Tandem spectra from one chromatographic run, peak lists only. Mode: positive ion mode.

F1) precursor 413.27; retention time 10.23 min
| m/z | rel. int. |
|---|---|
| 55.0548 | 2 |
| 57.0705 | 9 |
| 67.0548 | 2 |
| 69.0705 | 10 |
| 71.0859 | 8 |
| 81.0703 | 12 |
| 83.0495 | 9 |
| 83.0858 | 8 |
| 85.1015 | 5 |
| 93.0700 | 3 |
| 95.0858 | 12 |
| 97.0651 | 88 |
| 97.1013 | 6 |
| 105.0701 | 2 |
| 107.0856 | 3 |
| 109.0650 | 100 |
| 109.1013 | 9 |
| 119.0858 | 3 |
| 121.1010 | 3 |
| 123.0809 | 10 |
| 123.1168 | 5 |
| 133.1009 | 6 |
| 135.1166 | 6 |
| 145.1013 | 2 |
| 149.1321 | 2 |
| 159.1171 | 7 |
| 161.1320 | 2 |
| 163.1114 | 2 |
| 163.1476 | 3 |
| 201.1615 | 2 |
| 213.1630 | 2 |
| 215.1801 | 2 |
| 395.3646 | 2 |

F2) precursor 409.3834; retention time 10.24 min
| m/z | rel. int. |
|---|---|
| 57.0703 | 11 |
| 67.0546 | 11 |
| 69.0704 | 20 |
| 81.0703 | 62 |
| 83.0859 | 15 |
| 93.0704 | 6 |
| 95.0859 | 100 |
| 97.1014 | 11 |
| 105.0699 | 6 |
| 107.0856 | 30 |
| 109.1013 | 96 |
| 111.1170 | 18 |
| 119.0854 | 13 |
| 121.1014 | 36 |
| 123.1167 | 51 |
| 133.1010 | 17 |
| 135.1166 | 31 |
| 137.1322 | 56 |
| 145.1010 | 11 |
| 147.1169 | 17 |
| 149.1322 | 31 |
| 151.1482 | 6 |
| 159.1169 | 10 |
| 161.1321 | 17 |
| 163.1479 | 22 |
| 175.1480 | 14 |
| 177.1634 | 12 |
| 189.1636 | 14 |
| 191.1790 | 20 |
| 203.1789 | 25 |
| 205.1949 | 15 |
| 217.1945 | 17 |
| 231.2100 | 10 |
| 245.2259 | 5 |
| 257.2260 | 10 |
| 409.3813 | 11 |

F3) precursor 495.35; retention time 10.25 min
| m/z | rel. int. |
|---|---|
| 89.0602 | 4 |
| 95.0861 | 3 |
| 105.0698 | 6 |
| 135.8705 | 3 |
| 172.7879 | 3 |
| 177.0501 | 3 |
| 187.0385 | 4 |
| 208.8834 | 7 |
| 226.8936 | 7 |
| 249.8562 | 3 |
| 280.8685 | 6 |
| 285.8152 | 13 |
| 291.8037 | 8 |
| 308.8076 | 20 |
| 309.8147 | 7 |
| 317.2083 | 15 |
| 318.2117 | 4 |
| 318.7921 | 91 |
| 319.7962 | 14 |
| 325.8104 | 15 |
| 326.8161 | 5 |
| 336.8022 | 100 |
| 337.8051 | 5 |
| 359.8171 | 14 |
| 363.7914 | 17 |
| 381.8013 | 13 |
| 392.9497 | 3 |
| 408.7868 | 4 |
| 426.8004 | 7 |
| 439.8465 | 5 |
| 487.4947 | 4 |
| 495.3458 | 34 |

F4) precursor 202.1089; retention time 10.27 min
| m/z | rel. int. |
|---|---|
| 79.0296 | 4 |
| 93.0450 | 5 |
| 119.0603 | 3 |
| 120.0558 | 16 |
| 121.0636 | 3 |
| 134.0713 | 5 |
| 145.1010 | 3 |
| 159.1165 | 3 |
| 161.0821 | 100 |
| 162.0882 | 5 |
| 175.0978 | 3 |
| 179.0923 | 5 |
| 202.1088 | 14 |

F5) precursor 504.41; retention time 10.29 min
| m/z | rel. int. |
|---|---|
| 57.0706 | 5 |
| 64.0110 | 3 |
| 71.0860 | 4 |
| 74.0969 | 2 |
| 85.1014 | 3 |
| 117.0335 | 2 |
| 145.0283 | 27 |
| 146.0318 | 3 |
| 177.0545 | 100 |
| 178.0578 | 20 |
| 195.0650 | 3 |

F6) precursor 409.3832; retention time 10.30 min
| m/z | rel. int. |
|---|---|
| 57.0705 | 6 |
| 67.0548 | 8 |
| 69.0704 | 22 |
| 81.0703 | 52 |
| 83.0859 | 11 |
| 93.0702 | 8 |
| 95.0858 | 100 |
| 97.1014 | 9 |
| 105.0702 | 6 |
| 107.0857 | 23 |
| 109.1013 | 73 |
| 111.1170 | 12 |
| 119.0855 | 14 |
| 121.1012 | 36 |
| 123.1168 | 38 |
| 133.1012 | 12 |
| 135.1167 | 33 |
| 137.1323 | 61 |
| 147.1166 | 15 |
| 149.1323 | 30 |
| 161.1322 | 16 |
| 163.1480 | 19 |
| 175.1480 | 15 |
| 177.1636 | 16 |
| 189.1632 | 12 |
| 191.1794 | 14 |
| 203.1794 | 13 |
| 205.1946 | 7 |
| 217.1946 | 11 |
| 231.2104 | 18 |
| 245.2269 | 7 |
| 257.2267 | 8 |
| 259.2418 | 8 |
| 271.2415 | 13 |
| 285.2570 | 6 |
| 409.3833 | 12 |

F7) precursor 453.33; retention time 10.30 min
| m/z | rel. int. |
|---|---|
| 57.0704 | 4 |
| 59.0608 | 3 |
| 81.0701 | 3 |
| 93.0700 | 3 |
| 95.0857 | 5 |
| 108.1469 | 3 |
| 112.9313 | 3 |
| 131.0859 | 3 |
| 147.1166 | 3 |
| 187.0362 | 72 |
| 188.0401 | 5 |
| 208.8830 | 21 |
| 226.8930 | 25 |
| 269.8206 | 6 |
| 280.8667 | 7 |
| 285.8157 | 29 |
| 287.8302 | 11 |
| 290.7952 | 4 |
| 291.8058 | 19 |
| 298.8235 | 7 |
| 307.7982 | 3 |
| 308.8076 | 75 |
| 309.8144 | 11 |
| 314.8156 | 5 |
| 316.7292 | 3 |
| 318.7914 | 100 |
| 325.8110 | 32 |
| 326.8177 | 18 |
| 336.8020 | 98 |
| 337.8033 | 5 |
| 343.8183 | 4 |
| 354.8116 | 3 |
| 359.8165 | 4 |
| 363.7898 | 15 |
| 381.8019 | 13 |
| 387.7774 | 3 |

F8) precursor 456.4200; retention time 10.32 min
| m/z | rel. int. |
|---|---|
| 57.0706 | 3 |
| 60.0450 | 12 |
| 64.0405 | 3 |
| 64.0443 | 1 |
| 67.0547 | 2 |
| 69.0704 | 3 |
| 70.0657 | 4 |
| 71.0861 | 4 |
| 81.0703 | 18 |
| 83.0858 | 2 |
| 85.1014 | 2 |
| 93.0701 | 4 |
| 95.0858 | 5 |
| 97.1014 | 3 |
| 105.0702 | 2 |
| 107.0860 | 4 |
| 109.1012 | 3 |
| 111.1171 | 2 |
| 119.0858 | 2 |
| 121.1008 | 3 |
| 123.1171 | 2 |
| 133.1012 | 2 |
| 135.1169 | 2 |
| 145.1015 | 2 |
| 147.1166 | 3 |
| 149.1321 | 3 |
| 159.1161 | 2 |
| 161.1324 | 2 |
| 163.1483 | 1 |
| 175.1484 | 2 |
| 201.1641 | 2 |
| 203.1797 | 2 |
| 215.1798 | 2 |
| 397.3817 | 2 |
| 438.4100 | 2 |
| 456.4197 | 100 |

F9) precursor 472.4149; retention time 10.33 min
| m/z | rel. int. |
|---|---|
| 57.0705 | 6 |
| 58.0294 | 16 |
| 60.0451 | 9 |
| 69.0705 | 6 |
| 71.0861 | 7 |
| 81.0704 | 18 |
| 83.0859 | 5 |
| 85.1017 | 5 |
| 93.0704 | 5 |
| 95.0859 | 13 |
| 97.1014 | 6 |
| 105.0700 | 4 |
| 107.0858 | 6 |
| 109.1015 | 7 |
| 111.1171 | 5 |
| 119.0857 | 4 |
| 121.1016 | 6 |
| 123.1171 | 5 |
| 133.1012 | 5 |
| 135.1165 | 7 |
| 145.1012 | 6 |
| 147.1168 | 9 |
| 149.1325 | 4 |
| 159.1170 | 11 |
| 161.1324 | 8 |
| 173.1335 | 6 |
| 175.1483 | 4 |
| 395.3671 | 14 |
| 397.3833 | 7 |
| 400.3567 | 4 |
| 412.3929 | 4 |
| 436.3938 | 6 |
| 437.3747 | 6 |
| 454.4045 | 100 |
| 455.4076 | 24 |
| 472.4149 | 94 |

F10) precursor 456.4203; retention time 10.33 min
| m/z | rel. int. |
|---|---|
| 57.0706 | 4 |
| 60.0451 | 18 |
| 67.0548 | 3 |
| 69.0705 | 4 |
| 70.0657 | 8 |
| 71.0861 | 5 |
| 81.0704 | 26 |
| 82.0737 | 3 |
| 83.0861 | 3 |
| 85.1016 | 4 |
| 93.0703 | 6 |
| 95.0859 | 7 |
| 97.1015 | 4 |
| 105.0702 | 3 |
| 107.0859 | 5 |
| 109.1015 | 4 |
| 111.1170 | 3 |
| 119.0858 | 2 |
| 121.1015 | 3 |
| 123.1171 | 3 |
| 133.1012 | 3 |
| 135.1168 | 4 |
| 137.1322 | 2 |
| 145.1006 | 2 |
| 147.1166 | 4 |
| 149.1325 | 3 |
| 159.1170 | 3 |
| 161.1325 | 3 |
| 163.1481 | 2 |
| 175.1482 | 2 |
| 201.1642 | 2 |
| 215.1792 | 2 |
| 397.3833 | 3 |
| 438.4099 | 3 |
| 439.4136 | 2 |
| 456.4200 | 100 |

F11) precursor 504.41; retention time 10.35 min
| m/z | rel. int. |
|---|---|
| 57.0705 | 5 |
| 71.0860 | 4 |
| 85.1015 | 3 |
| 117.0334 | 2 |
| 145.0282 | 25 |
| 146.0315 | 4 |
| 177.0543 | 100 |
| 178.0577 | 19 |
| 195.0648 | 4 |

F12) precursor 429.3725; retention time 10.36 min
| m/z | rel. int. |
|---|---|
| 57.0705 | 45 |
| 63.9660 | 17 |
| 69.0705 | 41 |
| 71.0861 | 46 |
| 81.0704 | 76 |
| 83.0860 | 28 |
| 85.1016 | 32 |
| 93.0703 | 18 |
| 95.0859 | 81 |
| 97.1015 | 30 |
| 105.0702 | 14 |
| 107.0857 | 31 |
| 109.1014 | 53 |
| 111.1171 | 16 |
| 119.0856 | 14 |
| 121.1014 | 28 |
| 123.1170 | 28 |
| 133.1014 | 21 |
| 135.1167 | 25 |
| 137.1324 | 14 |
| 145.1009 | 20 |
| 147.1167 | 25 |
| 149.0960 | 18 |
| 149.1323 | 20 |
| 157.1010 | 22 |
| 159.1167 | 42 |
| 163.1118 | 27 |
| 163.1480 | 15 |
| 165.0910 | 100 |
| 173.1324 | 21 |
| 175.1117 | 42 |
| 177.0911 | 14 |
| 311.2948 | 22 |
| 393.3514 | 20 |
| 411.3622 | 34 |
| 429.3729 | 52 |

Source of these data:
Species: Euphorbiaceae
Instrument: Q-Exactive Plus
Study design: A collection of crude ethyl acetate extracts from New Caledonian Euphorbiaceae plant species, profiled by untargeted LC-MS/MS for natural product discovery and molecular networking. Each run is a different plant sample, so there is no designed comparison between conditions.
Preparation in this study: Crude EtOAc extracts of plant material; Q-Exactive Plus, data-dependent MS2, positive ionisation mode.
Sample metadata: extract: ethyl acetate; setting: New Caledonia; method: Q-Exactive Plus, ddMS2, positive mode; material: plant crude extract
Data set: New Caledonian Euphorbiaceae part1
Tags: euphorbiaceae, new-caledonia
MassIVE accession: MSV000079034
